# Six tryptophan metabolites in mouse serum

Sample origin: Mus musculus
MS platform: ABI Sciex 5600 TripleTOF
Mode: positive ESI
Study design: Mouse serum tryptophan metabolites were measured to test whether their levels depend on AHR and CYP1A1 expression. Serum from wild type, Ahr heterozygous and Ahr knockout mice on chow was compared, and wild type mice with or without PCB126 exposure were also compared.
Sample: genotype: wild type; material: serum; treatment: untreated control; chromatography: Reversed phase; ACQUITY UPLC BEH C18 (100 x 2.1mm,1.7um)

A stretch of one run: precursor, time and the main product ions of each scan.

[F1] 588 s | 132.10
strong (>30%): 90.9026 72.9364 62.9289
medium (5-30%): 55.9330 73.9374 71.9282 103.9570 90.9421 89.9406 56.9327
weak (<5%): 90.9329 56.9637

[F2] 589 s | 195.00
strong (>30%): 121.0995 107.0882 109.1075 163.0759 89.0549 79.0521
medium (5-30%): 167.0591

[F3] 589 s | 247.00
strong (>30%): 172.8591 229.1111
medium (5-30%): 124.0844 121.0637 73.0283

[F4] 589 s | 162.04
strong (>30%): 73.0280 116.0692
medium (5-30%): 134.0700 144.0637 70.0639
weak (<5%): 120.9542 99.9614 144.0798 72.9407

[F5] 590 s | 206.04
strong (>30%): 73.0290

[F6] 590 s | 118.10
strong (>30%): 72.9361 58.0649 55.9338 71.9289
medium (5-30%): 59.0716 89.9381 59.9285 76.9310 89.9466
weak (<5%): 67.9328 61.9256

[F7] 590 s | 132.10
strong (>30%): 90.9034
medium (5-30%): 62.9277 72.9357 55.9345 73.9378 113.9563 71.9301 89.9401 73.9331 72.9276
weak (<5%): 56.9439 103.9522

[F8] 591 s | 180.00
strong (>30%): 56.9620

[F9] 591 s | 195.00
strong (>30%): 77.0391 108.0492 121.0652
medium (5-30%): 163.0768

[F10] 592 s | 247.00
strong (>30%): 229.1049 205.9129

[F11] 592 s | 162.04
strong (>30%): 73.0279 116.0717
medium (5-30%): 146.1065 70.0637 88.0745 120.9507
weak (<5%): 102.9499 72.0443 134.0620

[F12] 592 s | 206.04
strong (>30%): 195.0834

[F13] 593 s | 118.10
strong (>30%): 72.9374 58.0649 71.9286
medium (5-30%): 55.9342 89.9378 59.0735 76.9312 59.9286
weak (<5%): 84.9403

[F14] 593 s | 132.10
strong (>30%): 90.9027 72.9368 62.9296
medium (5-30%): 89.9409 73.9376 71.9281 55.9348 90.9455 113.9568 103.9542 86.0961 90.9382 56.9403

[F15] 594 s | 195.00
strong (>30%): 111.0393 163.0615 91.0527 149.0572
medium (5-30%): 107.0641 75.0431 95.0473 149.1262

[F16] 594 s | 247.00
strong (>30%): 172.8574
medium (5-30%): 229.1444

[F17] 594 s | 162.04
strong (>30%): 73.0279 116.0706
medium (5-30%): 70.0659 88.0780
weak (<5%): 85.9483

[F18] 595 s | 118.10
strong (>30%): 72.9367 58.0654
medium (5-30%): 71.9282 89.9391 59.0719 55.9334 76.9303
weak (<5%): 59.9328

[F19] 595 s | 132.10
strong (>30%): 90.9016 72.9374
medium (5-30%): 103.9588 90.9401 62.9301 73.9383 71.9281 113.9518 55.9384 62.9856 72.9280 55.9320
weak (<5%): 89.9363 56.9404

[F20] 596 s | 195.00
strong (>30%): 135.1159 167.0749 136.0498 107.0456 93.0673 177.0396 77.0390
medium (5-30%): 163.0779 81.0692

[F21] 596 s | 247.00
strong (>30%): 124.0886 229.1473 185.0885 201.0930 177.0912 84.9599
medium (5-30%): 128.8737 105.0640

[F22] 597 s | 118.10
strong (>30%): 72.9371 58.0643 71.9278
medium (5-30%): 55.9338 59.0716 89.9392 76.9289 59.9314
weak (<5%): 56.9448

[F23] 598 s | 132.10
strong (>30%): 90.9020 72.9350
medium (5-30%): 62.9280 55.9328 71.9283 89.9375 73.9389 113.9595 90.9390
weak (<5%): 73.9319 62.9815

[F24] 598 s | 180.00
strong (>30%): 139.0078

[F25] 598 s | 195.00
strong (>30%): 167.0702 79.0571 163.0787 95.0487
medium (5-30%): 91.0527

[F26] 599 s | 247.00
strong (>30%): 247.1342 247.0945 247.1783
medium (5-30%): 247.1626 247.0214 246.9393 247.0818

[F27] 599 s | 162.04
strong (>30%): 73.0273 116.0712
medium (5-30%): 117.0679 72.0443 72.9348 70.0626 57.9335 144.0618
weak (<5%): 102.9413

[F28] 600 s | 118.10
strong (>30%): 72.9373 58.0655 71.9290
medium (5-30%): 55.9330 59.0713 89.9429 76.9299 59.9301 56.9414
weak (<5%): 56.0468 89.9336

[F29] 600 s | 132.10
strong (>30%): 90.9032
medium (5-30%): 72.9358 62.9282 73.9379 71.9271 55.9343 90.9414 89.9387
weak (<5%): 103.9571 56.9413

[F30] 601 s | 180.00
strong (>30%): 138.9633

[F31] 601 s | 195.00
strong (>30%): 163.0723 177.0939 81.0678 167.0739 136.0477
medium (5-30%): 97.0616 67.0551

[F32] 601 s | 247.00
strong (>30%): 229.1510 187.9171 124.0877 187.9065

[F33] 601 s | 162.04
strong (>30%): 73.0282 116.0713
medium (5-30%): 144.0650
weak (<5%): 102.9406 70.0621 57.9351 120.9418 55.9398

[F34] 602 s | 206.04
strong (>30%): 134.0971 146.8937 72.9363
medium (5-30%): 160.0992

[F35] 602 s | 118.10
strong (>30%): 72.9362 58.0655 71.9280
medium (5-30%): 55.9331 59.0731 76.9301 89.9389 56.9395 59.9306 100.9426
weak (<5%): 91.0553 73.9466 100.9333

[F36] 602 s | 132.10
strong (>30%): 90.9025 72.9352 73.9367 62.9283
medium (5-30%): 55.9345 71.9299 103.9528 56.9360 90.9398 113.9534
weak (<5%): 86.0954

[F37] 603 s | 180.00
strong (>30%): 138.9683 95.0329 120.9574
medium (5-30%): 108.0808

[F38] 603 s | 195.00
strong (>30%): 177.1201 91.0527 77.0401 79.0540 107.0867 167.0701 95.0501
medium (5-30%): 121.0637 83.0554 149.0124

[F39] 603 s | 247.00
strong (>30%): 205.0892 219.0918 229.1593 201.0947
medium (5-30%): 154.8932 205.8575 201.0863 199.0105

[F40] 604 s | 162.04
strong (>30%): 73.0273 116.0704
medium (5-30%): 70.0646 120.9566 99.9678 57.9323
weak (<5%): 102.9442 58.9403

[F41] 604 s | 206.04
strong (>30%): 160.1019 146.8997 55.0177

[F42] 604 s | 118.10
strong (>30%): 72.9376 58.0651 55.9340
medium (5-30%): 71.9296 89.9390 59.0719 61.9302 59.9312 76.9290
weak (<5%): 72.9770 110.9605

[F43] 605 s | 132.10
strong (>30%): 90.9020 72.9367
medium (5-30%): 73.9363 55.9346 62.9277 71.9286 90.9381 89.9420 100.9291 72.9243

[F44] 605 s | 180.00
strong (>30%): 139.0068 108.0764
medium (5-30%): 139.0381

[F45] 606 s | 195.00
strong (>30%): 177.1408 163.0723 77.0377
medium (5-30%): 163.0804

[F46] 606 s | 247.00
strong (>30%): 205.1342 117.0732
medium (5-30%): 57.0330

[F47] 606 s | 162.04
strong (>30%): 73.0277 116.0692
medium (5-30%): 146.0950
weak (<5%): 70.0721 144.0692 55.9320 105.0710

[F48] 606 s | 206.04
strong (>30%): 73.0288 130.0587

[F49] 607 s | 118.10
strong (>30%): 72.9363 58.0644 55.9341 71.9287
medium (5-30%): 76.9314 89.9399 59.0735 59.9312 56.9429
weak (<5%): 100.9361

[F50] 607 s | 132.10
strong (>30%): 90.9032 72.9343
medium (5-30%): 73.9360 62.9288 90.9401 55.9329 71.9267 89.9414 103.9538
weak (<5%): 56.9397

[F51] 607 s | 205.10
strong (>30%): 115.0529 146.0617 93.0692
medium (5-30%): 144.9788

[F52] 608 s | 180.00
strong (>30%): 180.0983

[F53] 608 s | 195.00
strong (>30%): 135.1193 77.0370 67.0534 93.0270 152.0626 163.0695
medium (5-30%): 55.0527 121.1002 136.0451 82.0135

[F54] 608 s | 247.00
strong (>30%): 229.1315 124.0859 201.1271 185.1343 131.0886 101.0255
medium (5-30%): 128.0528 160.9818

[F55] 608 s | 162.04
strong (>30%): 73.0273 116.0701 70.0629
medium (5-30%): 88.0792 134.0759 144.0575
weak (<5%): 72.9372 60.0442 120.9659 72.0461

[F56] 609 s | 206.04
strong (>30%): 159.9769 160.1010
medium (5-30%): 146.8972

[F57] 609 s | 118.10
strong (>30%): 72.9371 58.0648 55.9338
medium (5-30%): 71.9306 59.0748 89.9405 59.9292 76.9305 56.9410

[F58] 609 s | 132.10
strong (>30%): 90.9022
medium (5-30%): 55.9351 62.9285 72.9394 73.9391 90.9398 89.9411 72.9320 71.9286 56.9408
weak (<5%): 113.9568 113.9618

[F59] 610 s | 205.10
strong (>30%): 149.0266 55.9340
medium (5-30%): 145.0706

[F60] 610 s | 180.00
strong (>30%): 108.0837 106.0747 97.8998

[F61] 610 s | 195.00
strong (>30%): 135.1207 91.0547 123.0848 159.1185 95.0480 83.0895 167.0683 153.1336 95.0845 81.0709 136.0465

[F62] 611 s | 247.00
strong (>30%): 205.1180 124.0884
medium (5-30%): 131.0442

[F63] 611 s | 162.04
strong (>30%): 73.0293 116.0726
medium (5-30%): 55.0418 72.9366 70.0627

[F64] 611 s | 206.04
strong (>30%): 206.1857

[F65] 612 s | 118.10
strong (>30%): 72.9369 58.0643 71.9289
medium (5-30%): 89.9405 55.9341 59.0733 76.9335
weak (<5%): 59.9296 57.9332 59.9365 56.9425

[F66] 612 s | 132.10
strong (>30%): 90.9022
medium (5-30%): 72.9321 62.9299 71.9321 55.9332 73.9375 72.9403
weak (<5%): 56.9424 62.9836 73.9418 113.9557 102.9521 100.9284 90.9376

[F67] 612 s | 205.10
strong (>30%): 145.1051 188.0747 141.0618 149.0228
medium (5-30%): 146.0558

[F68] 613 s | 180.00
strong (>30%): 180.1138

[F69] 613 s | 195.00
strong (>30%): 135.1157 163.0688 149.1296 95.0508 92.0586 91.0527 80.9465
medium (5-30%): 67.0540 163.0786 123.0771

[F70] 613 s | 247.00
strong (>30%): 229.2330 106.0856 124.0917 88.0765
medium (5-30%): 172.8638 57.0721 89.0822 190.8677

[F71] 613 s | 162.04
strong (>30%): 73.0285 116.0700
medium (5-30%): 70.0657 130.0693 133.0637 99.9707 143.9668

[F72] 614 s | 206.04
strong (>30%): 73.0246

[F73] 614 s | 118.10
strong (>30%): 72.9371 58.0650 71.9289 55.9352
medium (5-30%): 59.0723 89.9384 76.9295 59.9371
weak (<5%): 61.9286

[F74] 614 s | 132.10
strong (>30%): 90.9029
medium (5-30%): 72.9349 62.9298 73.9372 71.9270 55.9338 90.9408 89.9408
weak (<5%): 56.9344

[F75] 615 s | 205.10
strong (>30%): 115.0553 145.1004

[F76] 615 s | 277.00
strong (>30%): 217.1572

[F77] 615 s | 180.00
strong (>30%): 120.9558 108.0808

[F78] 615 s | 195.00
strong (>30%): 167.0709 91.0521 135.1163 152.0595 77.0378 177.1135 177.1285 163.0705 79.0534

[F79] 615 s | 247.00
strong (>30%): 229.2385
medium (5-30%): 70.0611 88.0787 172.8555 128.8695 89.0787 57.9346

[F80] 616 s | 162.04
strong (>30%): 73.0280 116.0720
medium (5-30%): 70.0661 144.0728

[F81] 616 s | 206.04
strong (>30%): 73.0304 88.0766

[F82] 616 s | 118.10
strong (>30%): 72.9359 58.0643 71.9285 55.9342
medium (5-30%): 59.0719 76.9287 59.9295 89.9371 89.9441

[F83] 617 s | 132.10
strong (>30%): 90.9024
medium (5-30%): 72.9376 62.9275 89.9382 73.9367 90.9396 71.9304 55.9341 73.9426 72.9276 56.9348
weak (<5%): 113.9565 103.9549

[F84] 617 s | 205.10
strong (>30%): 115.0583 145.0945 91.0494
medium (5-30%): 149.0263

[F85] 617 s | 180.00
strong (>30%): 138.9666

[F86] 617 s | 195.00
strong (>30%): 163.0818 95.0511 79.0528 136.0439
medium (5-30%): 77.0373 93.0700

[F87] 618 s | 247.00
strong (>30%): 229.2332 229.0890 229.1883 128.8752
medium (5-30%): 89.0816 201.0829 91.0574

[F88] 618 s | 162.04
strong (>30%): 73.0279
medium (5-30%): 116.0710 144.0684
weak (<5%): 70.0719 70.0656 56.9653

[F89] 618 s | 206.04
strong (>30%): 206.0884

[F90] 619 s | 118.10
strong (>30%): 72.9365 58.0636 71.9283
medium (5-30%): 89.9403 55.9333 76.9305 59.0714 56.9451 59.9285
weak (<5%): 59.9378

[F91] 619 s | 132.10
strong (>30%): 90.9025 72.9355 62.9292
medium (5-30%): 55.9347 73.9358 71.9290 90.9385 103.9547
weak (<5%): 56.9360 89.9444
